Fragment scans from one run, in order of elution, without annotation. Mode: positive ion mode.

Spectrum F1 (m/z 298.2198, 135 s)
298.221:100 253.161:46 89.062:18 103.070:18 95.056:16 221.136:14 257.249:14 204.123:13 254.178:9 296.049:7

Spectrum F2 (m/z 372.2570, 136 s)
372.256:100 327.201:66 354.211:18 328.200:10 133.084:8 326.224:6 283.177:5 177.109:5 329.198:4 337.152:3

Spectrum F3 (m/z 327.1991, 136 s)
133.084:100 177.112:87 239.149:52 89.057:32 265.170:30 89.075:29 221.129:19 226.153:18 251.126:16 142.091:15

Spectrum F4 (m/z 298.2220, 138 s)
298.218:100 253.164:39 263.157:15 281.154:11 254.158:10 237.125:10 133.086:9 282.159:8 159.119:7

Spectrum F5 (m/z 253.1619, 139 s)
253.164:100 103.073:81 173.082:40 217.108:33 213.152:21 117.085:18 147.100:18 133.077:15 217.171:10 177.111:10

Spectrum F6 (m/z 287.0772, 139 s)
287.081:100 177.062:29 169.118:9

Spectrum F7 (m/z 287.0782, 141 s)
287.082:100 177.065:25 224.159:9 89.056:8 226.104:6 245.001:5

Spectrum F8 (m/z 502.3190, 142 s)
502.322:100 264.178:13 308.204:10 131.087:7 352.229:7 328.179:6 129.068:5 289.176:5 309.064:5 353.234:5

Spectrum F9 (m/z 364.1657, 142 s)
305.154:100 364.164:59 341.039:54 243.125:48 173.133:44 353.182:44 170.076:41 228.111:40 212.082:38 99.985:34

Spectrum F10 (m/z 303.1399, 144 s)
287.079:100 177.063:88 303.143:37 111.021:13 251.046:11 178.072:10 199.053:9 228.157:9 257.092:8 234.122:8

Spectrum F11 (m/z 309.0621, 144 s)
309.061:100 89.060:10 100.974:9 125.100:8 223.040:8 253.163:7 271.205:5 226.148:2

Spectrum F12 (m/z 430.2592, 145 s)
430.254:100 412.251:58 412.210:50 428.243:41 385.212:40 218.128:32 384.242:32 133.087:25 157.094:22 413.228:20

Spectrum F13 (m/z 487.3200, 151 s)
442.263:100 248.150:35 443.266:32 204.124:32 336.198:19 292.172:17 424.255:9 249.150:8 160.094:7 444.264:7

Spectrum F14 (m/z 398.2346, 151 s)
398.232:100 283.172:40 303.163:32 322.204:30 227.111:29 329.046:28 194.096:23 282.157:22 163.086:22 362.110:21

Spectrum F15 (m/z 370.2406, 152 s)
370.237:100 307.171:79 326.186:47 133.083:39 325.179:33 177.110:29 352.834:29 368.171:26 308.106:24 188.069:23

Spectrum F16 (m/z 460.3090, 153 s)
460.311:100 415.251:47 416.258:7 133.084:5 442.267:4 221.139:3 417.254:2 177.108:2 178.116:2 264.169:2

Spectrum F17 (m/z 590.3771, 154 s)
590.370:100 308.196:10 206.134:10 188.068:10 200.076:9 185.086:8 233.067:8 183.149:7 545.142:7 230.140:7

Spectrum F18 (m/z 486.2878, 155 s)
486.291:100 292.168:54 248.145:49 336.194:34 442.264:22 308.200:14 443.270:14 116.073:13 415.254:13 204.120:12

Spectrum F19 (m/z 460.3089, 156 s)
460.310:100 415.251:31 442.263:10 133.085:6 416.262:6 443.270:5 177.108:4 443.210:3 103.070:2 364.655:1

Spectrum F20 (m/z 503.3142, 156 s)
486.289:100 204.123:25 487.291:22 248.147:17 160.094:16 292.175:15 336.197:12 468.289:10 458.297:9 501.297:8

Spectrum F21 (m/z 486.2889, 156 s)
486.290:100 292.172:35 442.258:34 248.147:21 336.196:17 204.122:17 160.094:9 144.063:8 414.269:8 468.274:7

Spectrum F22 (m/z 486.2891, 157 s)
486.286:100 248.148:37 336.201:36 292.175:36 204.122:33 160.094:17 337.214:11 470.248:9 472.267:9 442.261:7

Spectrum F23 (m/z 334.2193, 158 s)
334.218:100 215.126:53 216.138:7 114.101:4 280.185:4 171.103:4 201.131:4 108.088:3 217.136:3 197.204:3

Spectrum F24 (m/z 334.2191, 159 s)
334.218:100 215.122:54 129.051:24 216.138:18 316.896:18 310.960:14 130.088:13 133.083:13 255.168:12 125.096:12

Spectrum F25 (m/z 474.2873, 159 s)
459.280:100 460.282:29 133.084:25 456.277:23 271.113:13 177.108:10 265.161:7 415.251:7 89.057:6 474.288:6

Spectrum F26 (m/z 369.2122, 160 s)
197.075:100 325.183:28 133.085:26 177.113:14 197.041:14 302.681:14 352.183:13 332.162:13 197.126:13 116.067:13

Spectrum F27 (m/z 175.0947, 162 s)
157.086:100 175.092:60 157.998:44 139.082:34 111.082:34

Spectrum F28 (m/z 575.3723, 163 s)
530.313:100 560.326:61 292.177:48 336.204:37 248.142:32 531.323:25 338.214:15 278.159:15 502.333:13 410.239:11

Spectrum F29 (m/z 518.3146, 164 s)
518.312:100 473.259:22 224.131:12 131.067:12 493.963:11 186.120:11 498.479:10 103.037:9 343.193:9 411.198:9

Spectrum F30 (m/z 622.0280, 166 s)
622.027:100 468.279:12 575.337:12 393.962:12 574.339:11 267.163:8 291.943:8 331.939:8 232.931:8 319.190:8

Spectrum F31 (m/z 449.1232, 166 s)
449.122:100 177.067:90 446.296:25 157.135:23 430.279:23 134.087:20 431.183:20 363.103:19 372.229:19 133.084:19

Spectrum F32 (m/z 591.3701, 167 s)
574.343:100 575.351:24 248.147:19 336.202:19 424.251:17 292.176:16 380.226:15 381.229:10 204.121:10 468.280:8

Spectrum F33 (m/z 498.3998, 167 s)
453.343:100 435.329:35 454.346:20 348.195:8 227.168:7 436.337:6 322.250:5 231.137:4 446.251:4 388.896:3

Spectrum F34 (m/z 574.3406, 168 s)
574.342:100 292.174:51 380.227:43 336.199:31 248.149:18 424.261:18 337.202:12 468.277:12 233.072:11 221.163:10

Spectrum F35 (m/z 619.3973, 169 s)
574.345:100 336.200:46 248.157:42 604.352:42 292.172:34 331.948:31 278.172:21 575.328:21 415.148:20 424.240:20

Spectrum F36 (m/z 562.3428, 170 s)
562.342:100 228.115:15 133.078:10 517.277:10 506.789:10 193.045:9 195.129:7 188.090:7 510.924:7 468.734:6

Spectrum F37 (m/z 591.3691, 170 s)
103.038:100 292.165:96 574.355:79 575.346:71 557.290:61 262.164:60 589.369:54 547.338:52 227.172:51 177.102:43

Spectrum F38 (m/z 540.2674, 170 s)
481.262:100 540.266:95 537.303:48 283.073:40 482.271:37 276.152:34 394.154:33 134.088:31 235.122:30 521.093:30

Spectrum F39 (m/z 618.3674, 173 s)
618.369:100 336.199:57 380.226:34 424.253:30 425.257:19 292.174:17 293.175:16 248.147:14 381.235:13 264.177:13

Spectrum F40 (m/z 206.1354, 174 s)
206.136:100 76.074:13 186.953:10 130.894:9 170.112:3 188.131:2

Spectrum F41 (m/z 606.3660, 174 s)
606.367:100 226.124:9 561.305:8 590.315:8 331.244:8 207.124:8 117.091:7 172.094:7 280.988:7 300.160:7

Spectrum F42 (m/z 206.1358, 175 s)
206.135:100 76.074:19 188.129:17 147.116:9 171.115:8 80.945:7 112.001:7 175.117:7 190.120:7

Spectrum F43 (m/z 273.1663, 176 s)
273.167:100 239.088:22 219.103:14 208.105:12 107.069:12 257.174:10 237.107:10 189.979:9

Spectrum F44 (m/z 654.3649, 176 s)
654.366:100 652.373:6 460.287:5 187.108:4 262.151:4 415.143:4 400.190:3 484.724:3 573.198:3 623.009:3

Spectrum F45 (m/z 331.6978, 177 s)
292.181:100 257.153:89 89.056:87 186.104:66 313.037:66 230.134:66 315.166:65 204.131:64 207.146:64 91.049:62

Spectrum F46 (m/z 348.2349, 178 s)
348.235:100 229.140:24 327.148:14 230.147:14 229.204:13 331.710:12 93.070:10 229.166:9 305.098:9 228.119:9

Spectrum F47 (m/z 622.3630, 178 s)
622.366:100 133.083:18 103.037:12 605.346:8 177.110:8 603.023:6 177.079:6 580.933:6 90.038:5 134.047:5

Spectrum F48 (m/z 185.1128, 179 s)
163.114:100 185.113:36 99.061:23 111.979:20 127.092:17 151.064:16 127.070:13 93.066:12 167.114:12 145.101:5

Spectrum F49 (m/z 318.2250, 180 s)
89.058:100 193.048:34 133.081:32 177.104:19 229.144:15 141.093:13 281.108:13 102.061:12 309.208:12 237.124:12

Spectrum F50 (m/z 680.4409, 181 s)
680.442:100 635.389:13 133.082:9 177.113:7 645.344:5 89.057:4 657.295:3 178.115:3 283.223:3 340.161:3

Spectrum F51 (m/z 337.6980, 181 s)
133.083:100 177.110:90 329.183:77 89.058:72 318.702:43 231.132:39 135.102:38 185.104:38 256.826:38 210.112:37

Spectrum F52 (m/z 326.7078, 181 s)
133.083:100 318.200:61 221.138:58 265.170:48 325.151:43 309.123:43 89.059:42 278.024:42 184.163:39 325.118:39

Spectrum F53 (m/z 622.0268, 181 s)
622.031:100 558.015:9 320.200:8 603.364:7 276.178:6 411.992:6 619.312:5 584.300:5 246.104:5 186.120:5

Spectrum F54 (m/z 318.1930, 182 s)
133.087:100 89.057:98 177.113:95 285.133:92 123.117:77 258.169:76 301.185:62 318.195:58 193.060:56 135.080:51

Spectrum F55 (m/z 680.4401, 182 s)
680.438:100 212.104:37 527.365:29 550.074:28 105.073:28 552.653:26 596.491:25 586.175:25 495.247:24 177.115:23

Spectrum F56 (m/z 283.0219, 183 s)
283.024:100 281.103:10 267.182:8 180.078:8 177.164:7 227.183:6 269.130:6 153.050:5 134.068:5 265.096:5

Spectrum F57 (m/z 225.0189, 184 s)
161.056:100 105.070:54 133.064:36 183.076:19 166.956:15 115.047:13 162.099:13 206.092:13 183.012:12 103.048:10

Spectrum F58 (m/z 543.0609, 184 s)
283.023:100 133.088:15 534.773:15 202.141:14 183.111:13 269.118:13 540.324:12 448.126:12 527.764:12 281.103:11

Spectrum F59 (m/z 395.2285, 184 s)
387.221:100 370.177:86 292.167:75 207.053:52 393.201:47 362.201:41 372.683:39 297.677:37 370.667:36 246.134:36

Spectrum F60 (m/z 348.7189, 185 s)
214.179:100 177.110:58 133.085:57 89.058:38 340.208:26 155.100:24 168.110:17 210.107:15 318.694:14 178.120:13

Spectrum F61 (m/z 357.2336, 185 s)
340.210:100 133.083:71 89.058:64 221.135:56 351.193:48 337.165:37 233.067:32 209.074:30 159.063:25 236.088:24

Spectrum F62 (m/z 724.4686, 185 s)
724.462:100 170.153:9 311.107:9 133.083:7 417.039:7 311.049:7 560.852:7 713.775:6 87.042:6 406.173:6

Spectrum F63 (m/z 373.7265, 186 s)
177.112:100 281.144:98 134.093:93 206.998:91 318.045:85 132.106:83 133.084:75 265.019:74 308.212:73 142.083:72

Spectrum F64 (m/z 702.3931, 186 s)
702.396:100 335.203:9 698.443:9 405.143:9 686.301:9 369.094:8 590.276:7 499.312:7 162.089:7 586.340:7

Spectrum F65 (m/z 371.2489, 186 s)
369.184:100 213.131:84 346.887:83 369.152:76 309.190:75 218.986:69 258.067:62 353.137:58 214.160:52 160.101:50

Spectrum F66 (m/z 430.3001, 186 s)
414.281:100 430.296:98 133.081:82 413.272:72 335.203:61 223.023:60 191.124:51 141.097:49 228.122:49 298.212:42

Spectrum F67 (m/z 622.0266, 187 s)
622.031:100 432.187:29 437.146:17 477.982:9 433.183:8 133.082:7 432.131:7 225.019:7 186.963:6 413.965:6

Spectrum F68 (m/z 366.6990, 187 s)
365.118:100 161.062:23 253.035:23 298.159:20 113.059:20 358.190:20 136.112:19 89.057:19 319.110:18 168.051:18

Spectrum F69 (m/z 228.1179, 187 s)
228.117:100 181.120:50 125.094:23 182.123:22 153.095:14 97.105:14 83.087:12 167.102:10 145.921:8 189.113:8

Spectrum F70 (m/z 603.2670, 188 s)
415.162:100 245.069:20 433.189:15 416.172:14 279.131:13 131.067:11 209.046:10 87.045:10 175.092:9 228.120:9

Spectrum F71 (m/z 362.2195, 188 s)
133.083:100 89.058:89 177.113:65 221.138:53 134.087:25 193.046:23 155.101:21 343.148:17 362.221:15 102.068:14

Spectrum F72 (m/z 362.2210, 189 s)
177.108:100 133.085:64 89.057:61 362.219:53 193.045:46 175.102:42 283.181:37 185.078:36 252.201:33 217.119:31

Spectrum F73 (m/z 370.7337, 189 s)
133.084:100 177.108:56 353.219:34 117.055:22 261.138:20 123.070:20 195.128:19 175.098:19 222.141:18 362.210:18

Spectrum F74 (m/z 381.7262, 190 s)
87.046:100 103.079:95 133.087:85 177.104:77 373.218:68 309.183:62 189.105:55 241.155:54 363.217:51 365.191:51

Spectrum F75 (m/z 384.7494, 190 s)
177.110:100 332.049:80 89.060:78 156.078:72 324.062:68 285.122:66 175.146:64 163.033:57 169.083:55 383.213:54

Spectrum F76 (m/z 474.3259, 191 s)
457.295:100 269.134:44 249.167:37 133.083:36 472.319:31 87.043:28 427.255:28 226.118:27 284.084:23 399.268:23

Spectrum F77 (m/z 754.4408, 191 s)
754.449:100 125.030:21 752.891:19 392.986:15 235.112:14 601.627:13 615.112:12 720.800:11 167.069:11 347.054:11

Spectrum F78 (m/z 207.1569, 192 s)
207.157:100 151.095:68 101.092:46 133.084:37 89.057:36 188.124:33 145.120:30 147.114:11 190.078:11 188.172:10

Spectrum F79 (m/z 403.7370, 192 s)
395.224:100 395.726:73 133.083:55 177.110:50 89.057:41 303.152:37 394.255:29 279.165:28 177.084:26 230.147:26

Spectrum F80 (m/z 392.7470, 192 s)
89.059:100 221.141:93 177.112:91 384.729:55 133.085:47 232.124:47 151.095:43 391.163:41 333.065:39 166.095:39

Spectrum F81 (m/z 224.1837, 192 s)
207.155:100 208.160:27 151.094:24 145.121:11 133.081:10 207.114:10 179.137:9 159.082:7 113.965:6 159.967:5

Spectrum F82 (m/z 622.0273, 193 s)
622.028:100 475.987:14 103.074:9 290.923:8 289.940:8 540.005:7 386.229:7 477.993:7 331.956:7 393.970:7

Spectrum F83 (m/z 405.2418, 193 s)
405.242:100 193.050:48 395.221:24 194.050:13 89.059:11 221.137:10 403.227:10 381.200:8 217.113:7 254.141:6

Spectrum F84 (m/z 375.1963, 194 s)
375.198:100 229.098:17 235.024:13 371.066:12 172.098:11 373.135:11 244.998:11 184.066:10 195.107:10 359.200:10

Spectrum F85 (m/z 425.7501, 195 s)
417.236:100 133.083:79 89.057:56 254.143:41 353.222:25 177.110:25 232.123:23 406.748:21 393.218:19 417.742:18

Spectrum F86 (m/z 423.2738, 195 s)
133.085:100 177.109:81 414.762:74 89.058:63 305.147:46 407.254:46 298.160:44 248.063:42 166.086:41 251.085:38

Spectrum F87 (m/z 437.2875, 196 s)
133.085:100 89.058:46 334.150:38 219.088:29 171.100:29 435.216:28 435.267:28 255.064:27 361.888:25 140.065:24

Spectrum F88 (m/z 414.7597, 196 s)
177.109:100 89.060:33 133.085:31 228.114:30 265.161:24 397.244:21 103.046:20 195.119:20 88.045:20 331.189:20

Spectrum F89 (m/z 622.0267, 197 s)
622.030:100 291.935:13 227.921:10 393.961:9 590.258:7 248.922:7 540.008:7 361.089:6 90.052:6 203.098:6

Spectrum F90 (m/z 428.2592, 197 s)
133.084:100 177.109:55 89.058:47 221.136:27 155.097:14 199.125:13 309.186:10 147.099:7 124.078:7 87.041:6

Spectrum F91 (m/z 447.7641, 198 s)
439.248:100 177.112:58 89.060:47 133.087:44 439.755:36 232.124:30 428.262:30 436.767:30 447.767:25 437.276:25

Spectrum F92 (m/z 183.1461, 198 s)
156.135:100 183.147:95 141.959:12 85.062:9 127.114:8 159.972:8 137.021:6 98.969:6 113.960:5 165.106:4

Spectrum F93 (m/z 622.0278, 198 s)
622.028:100 227.915:13 287.949:11 415.968:9 349.966:9 371.928:8 620.261:7 539.995:6 444.665:6 376.161:6

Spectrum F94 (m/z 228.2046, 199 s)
183.146:100 149.055:61 156.138:44 133.064:35 209.187:30 184.166:21 211.086:20 183.170:19 183.120:8 204.888:8

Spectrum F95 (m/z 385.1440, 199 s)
385.146:100 213.073:11 147.068:3 239.087:3 205.131:3 217.101:3 298.202:2 261.148:2 320.053:2 246.154:2

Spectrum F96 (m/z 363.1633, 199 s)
173.078:100 345.149:40 326.231:17 217.107:17 361.193:11 111.039:10 300.130:10 155.067:10 119.046:9 121.100:8

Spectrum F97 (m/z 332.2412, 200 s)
332.245:100 179.101:45 243.158:41 330.255:38 297.198:35 105.030:33 231.051:33 200.199:32 294.237:31 312.242:30

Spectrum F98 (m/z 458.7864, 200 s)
133.084:100 177.110:69 89.059:62 221.136:29 458.786:21 265.157:15 450.267:14 353.210:13 199.122:12 155.097:11

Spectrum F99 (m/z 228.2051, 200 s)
141.093:100 228.206:100 105.020:69 111.037:63 184.169:63 85.064:62 87.044:60 167.044:53 183.150:50 211.116:50

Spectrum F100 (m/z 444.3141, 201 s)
427.280:100 444.313:67 384.751:27 193.103:24 89.058:23 195.120:23 298.148:22 428.320:22 121.088:21 283.141:21

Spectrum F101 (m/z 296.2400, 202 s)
296.242:100 251.186:43 231.135:20 195.116:11 250.149:9 135.079:9 177.058:8 133.099:8 199.062:8 241.116:8

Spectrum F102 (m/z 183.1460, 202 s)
156.138:100 183.145:60 161.096:45 101.947:35 97.966:31 157.141:27 141.937:25 113.961:25 175.117:20 159.965:18

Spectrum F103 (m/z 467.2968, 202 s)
243.149:100 177.107:63 103.038:55 133.084:49 414.752:43 458.790:39 464.254:39 89.057:38 87.038:37 313.130:37

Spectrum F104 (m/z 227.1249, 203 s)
105.034:100 163.127:95 187.088:94 211.097:81 153.086:78 163.108:75 176.069:71 167.046:63 185.989:63 156.143:58

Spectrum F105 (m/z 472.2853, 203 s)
133.084:100 177.111:65 89.058:43 221.136:22 155.098:12 199.124:11 465.784:9 168.102:9 265.165:9 178.115:9

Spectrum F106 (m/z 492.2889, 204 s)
193.048:100 475.215:86 237.073:44 133.084:40 194.052:34 483.271:23 89.059:19 481.295:19 476.222:18 221.141:14

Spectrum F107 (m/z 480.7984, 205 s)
103.040:100 133.085:94 199.119:49 177.110:43 309.191:40 132.072:40 479.219:39 345.824:31 261.111:28 199.140:28

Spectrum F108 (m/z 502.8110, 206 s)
133.084:100 177.108:96 89.057:87 210.117:33 265.162:31 485.300:31 405.247:30 494.303:30 502.810:28 287.683:21

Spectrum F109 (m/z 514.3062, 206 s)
133.084:100 177.109:90 89.057:33 505.297:28 265.160:26 232.127:24 503.822:21 178.109:20 506.301:20 191.128:19

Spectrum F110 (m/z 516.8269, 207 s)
89.058:100 333.057:92 133.085:79 177.111:69 249.166:38 512.272:28 191.128:27 293.204:25 103.039:25 513.803:24

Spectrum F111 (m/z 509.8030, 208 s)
507.271:100 508.283:52 193.046:32 177.033:26 279.127:23 255.087:22 509.797:22 449.305:20 89.060:20 305.179:19

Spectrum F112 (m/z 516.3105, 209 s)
133.085:100 177.108:40 103.075:38 89.058:32 501.140:28 178.120:25 516.304:24 476.215:22 397.727:22 478.251:21

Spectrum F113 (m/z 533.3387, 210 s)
133.085:100 193.051:88 103.037:70 177.113:51 515.346:37 215.124:36 131.073:35 205.141:28 524.817:26 527.350:25

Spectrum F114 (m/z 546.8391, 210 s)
177.112:100 133.083:65 545.288:38 117.091:30 538.341:27 89.058:24 546.832:24 319.153:21 283.172:20 239.151:20

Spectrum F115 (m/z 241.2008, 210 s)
123.117:100 197.041:80 95.085:57 152.046:53 223.128:49 171.108:39

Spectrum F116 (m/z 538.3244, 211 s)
133.084:100 221.135:47 177.110:43 333.059:40 89.057:37 353.217:26 243.146:24 178.109:20 134.090:19 213.070:16

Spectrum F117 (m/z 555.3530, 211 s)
133.082:100 555.351:48 177.111:41 103.036:35 89.059:28 252.135:22 552.274:21 144.076:21 550.330:20 253.142:19

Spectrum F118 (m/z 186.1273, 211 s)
163.112:100 186.126:43 127.090:33 145.103:29 181.118:17 130.051:15 85.061:13 112.072:12 182.118:11 139.109:10

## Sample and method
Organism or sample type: Homo sapiens
Mass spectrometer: maXis
Preparation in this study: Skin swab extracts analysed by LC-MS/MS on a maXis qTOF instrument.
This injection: material: skin swab extract
Title: skin swabs
MassIVE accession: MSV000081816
